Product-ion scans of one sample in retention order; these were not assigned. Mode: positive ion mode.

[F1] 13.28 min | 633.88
strong (>30%): 133.086 175.076
medium (5-30%): 149.096 151.112 153.091 167.070 173.060 177.113 179.106 191.143 195.080 195.101 197.117 217.085 219.102 219.138 225.112 239.127 241.143 243.101 259.169 277.179 281.174 305.174 345.206 367.210 393.190 395.208

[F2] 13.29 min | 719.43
strong (>30%): 113.060 133.086
medium (5-30%): 105.034 114.063 177.112 227.200 239.127
weak (<5%): 153.091 167.070 173.060 175.075 197.096 228.204

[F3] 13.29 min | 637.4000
strong (>30%): 133.086
medium (5-30%): 134.090 141.091 153.091 154.098 157.086 167.070 173.060 177.112 179.106 181.086 191.143 197.117 209.153 219.137 225.112 237.148 239.127 241.143 281.175
weak (<5%): 135.081 151.112 163.075 163.148 173.132 197.096 255.159 283.174

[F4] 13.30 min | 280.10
strong (>30%): 149.023 160.989 179.000
medium (5-30%): 113.060 118.943 136.953 150.027 158.974 176.985 180.003
weak (<5%): 90.948 130.979 177.005 197.011 226.893

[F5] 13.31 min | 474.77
strong (>30%): 113.060 133.086 175.075
medium (5-30%): 105.034 106.052 114.063 167.070 173.060 177.112 197.117 219.102
weak (<5%): 105.044 176.079 185.081 217.086 239.128

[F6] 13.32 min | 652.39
strong (>30%): 175.075 177.112 179.107 197.117 219.102 239.127 241.143 635.364
medium (5-30%): 151.112 153.091 167.070 169.122 173.060 176.079 177.091 191.143 195.102 209.154 219.137 220.106 225.111 237.148 240.132 242.147 281.175 309.168 459.257 636.368

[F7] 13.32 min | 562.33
strong (>30%): 133.086 175.075 219.101
medium (5-30%): 134.089 153.091 167.070 173.060 176.079 177.091 177.112 179.106 189.091 195.102 197.117 209.153 217.086 220.105 237.148 239.127 241.143 281.175 545.295 547.311
weak (<5%): 131.070 151.112 191.143 219.135 225.111

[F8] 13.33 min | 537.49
strong (>30%): 113.060 133.086 255.138 299.061
medium (5-30%): 114.063 149.045 153.091 167.055 167.070 173.060 177.113 239.093 239.127 259.170 277.180 300.062 301.060 301.143 344.976 345.170 345.976 359.028 395.208 415.036
weak (<5%): 135.081 223.063 281.051 393.189

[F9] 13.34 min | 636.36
strong (>30%): 133.086
medium (5-30%): 134.090 141.091 151.112 153.091 154.099 157.086 167.071 173.060 175.076 177.112 179.107 191.143 197.117 209.154 219.138 225.112 237.148 239.127 241.143 281.174 367.211
weak (<5%): 135.081 163.076 195.080 240.132 395.205

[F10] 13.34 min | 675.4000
strong (>30%): 153.091 167.070 169.101 173.060 175.076 177.112 197.096 219.102 225.112 239.127 241.126 241.144 243.102 287.128
medium (5-30%): 171.117 179.106 191.143 195.081 197.117 209.154 215.107 217.086 227.201 269.117 289.143 327.199 345.206 393.185

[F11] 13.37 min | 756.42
strong (>30%): 277.180 367.212 368.215
medium (5-30%): 167.070 173.060 177.113 197.118 239.127 241.143 249.185 259.169 278.184 295.194 305.178 323.188 324.191 369.218 413.196
weak (<5%): 179.107 240.133 255.138 296.197 341.176 395.183

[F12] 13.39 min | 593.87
strong (>30%): 133.086
medium (5-30%): 131.070 134.089 141.091 153.091 154.099 157.086 167.070 173.060 177.112 179.106 197.117 209.153 225.112 239.127 241.144 281.175 285.009
weak (<5%): 135.081 163.076 163.148 185.080 191.143 221.138 237.148 283.174 299.061 355.070

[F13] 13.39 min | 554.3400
strong (>30%): 133.086 255.138 301.143
medium (5-30%): 134.089 149.060 151.112 153.091 165.073 167.070 169.101 173.060 177.113 195.081 211.148 237.127 239.148 241.143 243.101 273.148 277.179 283.132 283.172 285.111 327.159 345.170 367.211 393.191 395.208

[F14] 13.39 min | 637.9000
strong (>30%): 133.086
medium (5-30%): 134.090 141.091 153.091 154.099 167.070 173.060 177.112 179.106 181.122 191.143 197.117 209.154 225.112 239.127 241.143 281.173
weak (<5%): 139.075 157.086 163.076 163.148 175.096 175.111 181.086 227.127 239.106

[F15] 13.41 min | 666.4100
strong (>30%): 113.060 133.086
medium (5-30%): 105.034 114.063 153.091 167.070 173.060 177.112 197.117 239.128 241.143 259.169 277.180 295.194 323.190 359.028 367.212 368.215
weak (<5%): 121.101 134.089 149.096 175.075 179.106 187.112 249.185 305.178

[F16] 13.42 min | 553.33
strong (>30%): 133.086 167.070
medium (5-30%): 121.102 131.071 134.089 139.075 141.091 153.091 165.073 166.081 173.060 177.113 179.107 185.080 195.080 197.096 197.117 225.112 227.201 239.128 243.101 259.170 277.181 285.111 367.213 393.187 395.208
weak (<5%): 241.141

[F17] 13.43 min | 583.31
strong (>30%): 133.086 167.070 255.138
medium (5-30%): 135.080 139.076 151.112 153.091 157.086 169.101 173.060 177.112 179.106 183.065 185.080 197.117 209.153 211.148 225.111 227.143 237.127 239.128 241.143 256.142 273.148 283.132 285.112 301.144 345.169

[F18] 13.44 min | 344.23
strong (>30%): 98.985 174.992
medium (5-30%): 89.060 133.086 176.989
weak (<5%): 251.000

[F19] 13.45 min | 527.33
strong (>30%): 113.060 133.086
medium (5-30%): 114.063 167.070 177.112 185.081
weak (<5%): 173.060 227.201 273.134

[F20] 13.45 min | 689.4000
strong (>30%): 211.148 255.138 301.143 345.169
medium (5-30%): 151.112 153.091 167.070 169.101 173.060 177.112 199.075 209.133 212.152 215.107 221.134 227.143 237.128 239.127 256.141 273.149 283.132 283.170 302.147 327.159 328.162 329.174 346.173 367.213

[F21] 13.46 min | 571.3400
strong (>30%): 133.086 167.070
medium (5-30%): 131.070 134.089 139.075 141.091 153.091 154.099 157.086 168.074 173.060 177.112 185.081 195.081 209.153 227.200 239.128 255.138 281.176 283.175 295.169 323.163
weak (<5%): 179.106 191.143 239.149 273.134 301.144 327.201

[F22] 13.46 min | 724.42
strong (>30%): 173.060 177.112 225.112 241.143
medium (5-30%): 151.112 153.091 157.086 163.075 167.070 175.076 175.097 179.106 181.087 181.122 191.143 197.117 203.107 207.102 209.153 219.138 223.096 226.115 227.126 239.127 247.112 251.091 293.141 367.213

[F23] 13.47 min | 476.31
strong (>30%): 113.060 133.086
medium (5-30%): 105.034 106.052 114.063 167.070 175.075 177.112 185.081
weak (<5%): 168.073

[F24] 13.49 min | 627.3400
strong (>30%): 133.086 255.138
medium (5-30%): 135.081 151.112 153.091 167.070 169.101 173.060 177.112 179.107 197.117 211.148 225.111 227.143 237.128 239.128 241.143 256.141 273.150 283.132 285.112 301.144 302.147 327.159 345.169 346.173
weak (<5%): 195.081 215.107

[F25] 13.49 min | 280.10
strong (>30%): 149.023 160.989 179.000
medium (5-30%): 118.943 136.953 150.027 158.974 176.985 180.002
weak (<5%): 90.948 113.060 226.893

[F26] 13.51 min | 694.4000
strong (>30%): 113.060 133.086
medium (5-30%): 105.034 114.063 151.112 173.060 175.075 177.112 179.107 195.102 197.117 217.086 219.102 239.128 241.143 367.212
weak (<5%): 121.101 149.096 153.091 167.070 176.079 177.091 219.137 225.111 240.131 277.180 281.174 369.191

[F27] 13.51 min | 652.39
strong (>30%): 175.075 177.112 179.107 197.117 219.102 239.127 241.143
medium (5-30%): 149.096 151.112 153.091 167.070 169.101 173.060 176.079 177.091 195.101 198.121 209.153 211.148 219.136 220.106 225.112 237.147 240.132 242.147 281.176 283.177 635.364

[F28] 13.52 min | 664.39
strong (>30%): 113.060 133.086
medium (5-30%): 105.034 114.063 153.091 167.070 173.060 177.112 187.112 239.128 241.143 277.180 323.186 367.211
weak (<5%): 106.052 131.071 134.089 149.060 175.076 179.107 197.118 215.107 225.111 259.169 295.192

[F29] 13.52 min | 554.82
strong (>30%): 133.086 167.070 255.138 301.143
medium (5-30%): 139.075 149.060 151.112 153.091 169.101 173.060 177.112 179.107 185.081 195.081 197.117 211.148 215.107 237.129 239.106 273.152 283.173 285.112 299.128 327.159 345.169 367.213 393.189 395.208

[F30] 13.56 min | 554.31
strong (>30%): 133.086 167.070 255.138 301.143
medium (5-30%): 134.089 139.075 149.060 153.091 169.101 173.060 177.113 179.106 185.081 195.080 211.148 215.106 229.106 237.127 239.106 239.128 273.147 281.116 283.132 285.112 299.127 327.159 345.169 395.209

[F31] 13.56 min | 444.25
strong (>30%): 113.060 359.028
medium (5-30%): 105.034 106.052 114.063 133.086 149.045 167.055 167.070 177.112 185.081 225.043 342.997 360.029
weak (<5%): 139.075 173.060 175.076 277.180 324.986

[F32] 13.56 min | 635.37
strong (>30%): 133.086 167.070 225.112
medium (5-30%): 134.089 135.081 139.075 151.112 153.091 157.086 163.075 173.060 175.076 177.090 177.112 179.107 181.086 181.122 185.081 197.117 207.102 219.102 219.138 239.127 241.143 251.091 253.107 293.139 367.213

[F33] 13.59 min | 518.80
strong (>30%): 113.060 133.086 167.070
medium (5-30%): 114.063 173.060 175.075 177.112 185.081 197.117 219.102 273.133 299.061
weak (<5%): 139.075 168.074 176.079 217.086 229.107 239.127 241.143 517.242

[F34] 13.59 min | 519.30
strong (>30%): 113.060 133.086 167.070
medium (5-30%): 114.063 175.076 177.112 185.081 197.117 219.102 273.133 299.062
weak (<5%): 139.076 168.074 173.060 176.079 229.107 239.127 241.143 300.062 344.976

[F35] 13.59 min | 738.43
strong (>30%): 173.060 175.076 177.112 179.107 197.117 219.102 239.128 241.143 367.212 369.191
medium (5-30%): 153.091 157.086 167.070 176.079 177.091 195.102 217.086 219.137 225.111 240.131 251.090 277.180 279.159 281.175 307.155 368.216 370.195 395.210

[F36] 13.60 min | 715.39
strong (>30%): 113.060 133.086 255.138
medium (5-30%): 105.034 114.063 135.080 153.091 167.071 169.101 173.060 177.112 211.148 227.143 227.200 237.128 241.143 256.141 301.143 345.169
weak (<5%): 103.076 149.060 151.112 179.106 195.081 197.117 209.133 239.128 273.149

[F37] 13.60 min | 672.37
strong (>30%): 173.060 255.138
medium (5-30%): 151.112 153.091 167.070 169.101 177.112 179.107 197.096 197.117 211.148 215.107 225.112 227.143 227.201 237.128 239.128 241.122 241.144 256.141 273.150 283.132 285.111 287.127 301.143 327.159 345.169 346.173

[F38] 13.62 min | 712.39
strong (>30%): 167.070 173.060 177.112 195.081 239.128 241.143 277.180 279.175 323.160 367.215 413.195
medium (5-30%): 151.112 153.091 169.101 175.076 179.107 197.117 239.106 253.124 255.139 257.117 259.170 295.168 324.163 329.138 341.176 368.218 395.183

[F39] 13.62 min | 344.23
strong (>30%): 98.985 174.992
medium (5-30%): 89.060 133.086 176.989 251.000

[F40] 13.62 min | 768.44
strong (>30%): 113.060 133.086
medium (5-30%): 114.063 173.060 177.112 225.112
weak (<5%): 135.081 153.091 163.075 167.070 179.107 197.117 239.128 241.143

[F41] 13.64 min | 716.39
strong (>30%): 173.060 227.200 255.138 345.169
medium (5-30%): 151.112 167.071 169.101 177.112 179.107 197.117 209.133 211.148 225.112 227.143 228.204 237.128 239.128 241.143 256.141 257.117 273.150 283.133 285.111 287.127 301.143 327.159 329.138 346.173

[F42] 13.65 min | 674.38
strong (>30%): 113.060 133.086
medium (5-30%): 105.034 114.063 167.070 173.060 177.112 227.200 255.138 287.127
weak (<5%): 106.052 131.070 134.089 135.081 153.091 169.101 179.107 197.096 197.117 211.148 217.086 239.128 241.122 241.144 243.101 256.141 289.144

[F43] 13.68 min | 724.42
strong (>30%): 113.060
medium (5-30%): 105.034 114.063 133.086 173.060 177.112 225.112
weak (<5%): 135.081 153.091 163.075 167.070 179.107 181.122 197.117 241.143

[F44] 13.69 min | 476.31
strong (>30%): 113.060 133.086 167.070
medium (5-30%): 105.034 106.052 114.063 175.075 177.112 185.081
weak (<5%): 139.075 168.074 197.117 229.107 273.133

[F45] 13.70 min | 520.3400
strong (>30%): 113.060 133.086 167.070
medium (5-30%): 114.063 167.055 175.075 177.112 185.080 197.117 219.101 241.143 299.061 300.062 344.977
weak (<5%): 139.075 149.045 168.073 173.060 179.107 229.107 239.127 273.133 301.059

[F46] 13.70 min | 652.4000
strong (>30%): 113.060 133.086
medium (5-30%): 105.034 114.063 151.112 167.070 175.075 177.112 179.107 197.117 219.101 239.127 241.143
weak (<5%): 106.052 153.091 173.060 176.079 177.091 195.101

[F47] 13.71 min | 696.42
strong (>30%): 175.075 179.106 197.117 239.127 241.143
medium (5-30%): 149.096 151.112 153.091 157.086 167.070 169.101 173.060 176.079 177.091 177.112 195.081 195.101 198.120 211.148 219.101 219.137 225.111 240.131 242.147 281.174 323.163 679.387 694.348

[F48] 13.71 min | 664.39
strong (>30%): 167.070 177.112 225.111 239.127 241.143 323.186 367.211
medium (5-30%): 149.060 153.091 163.075 173.060 175.075 177.090 179.106 181.123 187.112 189.091 197.117 215.106 240.132 243.102 249.184 253.104 259.132 259.169 277.180 295.190 327.198

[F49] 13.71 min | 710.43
strong (>30%): 167.070 177.112 239.127 241.143 277.181 367.213
medium (5-30%): 149.060 151.112 153.091 169.101 173.060 175.076 179.107 187.112 195.081 197.117 225.112 255.139 259.170 279.177 295.168 295.191 323.162 323.188 341.175 368.215 395.180 413.195

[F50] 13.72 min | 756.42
strong (>30%): 167.070 173.060 177.112 239.127 241.143 277.180 323.163 367.214 413.195
medium (5-30%): 169.101 175.076 179.107 195.080 197.117 211.148 217.086 255.138 257.117 259.169 295.164 299.061 301.143 323.190 329.138 341.175 368.217 369.167 395.183

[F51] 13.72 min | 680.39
strong (>30%): 225.112
medium (5-30%): 149.059 151.112 153.091 157.086 163.075 167.070 169.049 169.101 173.060 175.076 177.112 179.107 181.086 181.122 195.080 197.117 203.106 207.101 219.138 226.115 227.127 239.127 241.143 247.111 251.091 253.106 283.177

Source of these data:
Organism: Theonella swinhoei
Mass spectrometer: Q Exactive
Preparation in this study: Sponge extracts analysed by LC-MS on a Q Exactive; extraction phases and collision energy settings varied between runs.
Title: Theonella swinhoei (white chemotype)
